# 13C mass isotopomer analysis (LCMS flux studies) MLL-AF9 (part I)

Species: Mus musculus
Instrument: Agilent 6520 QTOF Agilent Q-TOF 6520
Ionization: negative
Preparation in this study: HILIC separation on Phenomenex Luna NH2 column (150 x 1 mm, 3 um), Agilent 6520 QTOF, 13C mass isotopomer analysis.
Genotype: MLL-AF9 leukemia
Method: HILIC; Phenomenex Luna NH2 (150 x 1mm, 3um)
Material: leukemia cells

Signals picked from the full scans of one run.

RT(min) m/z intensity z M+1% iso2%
26.79 470.253 4.8e3 - - -
26.79 489.272 3.2e3 - - -
26.79 249.035 2.7e3 - - -
26.79 290.059 2.5e3 - - -
26.79 789.356 1.2e3 1 64 -
26.79 532.282 1.2e3 - - -
26.79 417.188 1.2e3 - - -
26.81 494.967 1.7e3 - - -
26.81 967.411 1.2e3 - - -
26.81 403.184 1.2e3 - - -
26.84 195.809 2.2e3 - - -
26.84 635.351 1.7e3 - - -
26.84 430.985 1.5e3 - - -
26.84 530.296 1.4e3 - - -
26.86 455.132 3.7e3 1 35 41
26.86 679.218 2.1e3 - - -
26.86 363.053 2.0e3 - - -
26.86 393.030 1.9e3 - - -
26.86 480.973 1.4e3 - - -
26.87 563.116 5.7e3 - - -
26.87 227.200 4.4e3 - - -
26.87 565.114 3.1e3 - - -
26.87 699.348 2.0e3 - - -
26.87 429.006 1.5e3 - - -
26.87 544.965 1.4e3 - - -
26.87 847.389 1.4e3 - - -
26.87 562.121 1.4e3 - - -
26.89 227.201 4.6e3 - - -
26.89 267.168 2.6e3 - - -
26.89 446.234 1.7e3 - - -
26.89 811.411 1.6e3 - - -
26.89 446.020 1.3e3 - - -
26.89 490.273 1.3e3 - - -
26.91 513.294 3.6e3 - - -
26.91 353.013 2.6e3 1 36 56
26.91 303.145 1.5e3 - - -
26.92 241.216 3.3e3 - - -
26.92 529.286 3.0e3 - - -
26.92 279.230 1.8e3 - - -
26.92 681.336 1.7e3 - - -
26.92 594.961 1.7e3 - - -
26.92 635.354 1.6e3 - - -
26.92 401.192 1.6e3 - - -
26.94 239.058 5.1e3 1 23 -
26.94 223.027 5.0e3 1 26 -
26.94 403.046 1.9e3 - - -
26.94 358.155 1.8e3 - - -
26.94 505.267 1.7e3 - - -
26.94 514.289 1.6e3 - - -
26.94 504.269 1.6e3 - - -
26.95 486.249 2.5e3 - - -
26.95 415.177 1.8e3 - - -
26.97 545.288 1.8e3 1 52 -
26.97 634.251 1.4e3 - - -
26.99 332.915 2.3e3 - - -
26.99 499.278 2.2e3 - - -
26.99 458.220 2.0e3 - - -
26.99 329.093 2.0e3 - - -
26.99 516.277 1.8e3 - - -
26.99 543.291 1.5e3 - - -
26.99 530.291 1.4e3 - - -
26.99 644.959 1.3e3 - - -
27.00 488.268 2.1e3 - - -
27.00 328.168 1.5e3 - - -
27.00 500.267 1.4e3 - - -
27.00 249.974 1.3e3 - - -
27.00 248.044 1.2e3 - - -
27.02 249.160 4.8e3 - - -
27.02 330.918 4.2e3 - - -
27.02 293.176 3.2e3 - - -
27.02 531.283 2.0e3 - - -
27.02 260.919 1.9e3 - - -
27.02 417.183 1.4e3 - - -
27.02 210.929 1.2e3 - - -
27.04 281.247 5.4e3 1 22 -
27.04 515.279 4.0e3 - - -
27.04 276.931 2.2e3 - - -
27.04 274.050 2.1e3 - - -
27.04 460.229 1.8e3 - - -
27.04 331.917 1.5e3 - - -
27.04 681.345 1.4e3 - - -
27.04 422.109 1.2e3 - - -
27.05 397.081 3.4e3 - - -
27.05 271.156 3.3e3 - - -
27.05 330.080 1.5e3 - - -
27.05 336.897 1.2e3 - - -
27.05 272.143 1.2e3 - - -
27.07 517.269 2.7e3 - - -
27.07 388.131 2.2e3 - - -
27.07 424.050 2.0e3 - - -
27.07 422.103 1.9e3 - - -
27.07 449.032 1.8e3 - - -
27.07 299.078 1.6e3 - - -
27.07 314.905 1.5e3 - - -
27.07 505.274 1.4e3 - - -
27.07 427.050 1.4e3 - - -
27.07 694.957 1.3e3 - - -
27.07 195.031 1.2e3 - - -
27.07 389.123 1.2e3 - - -
27.09 347.107 5.7e3 1 22 -
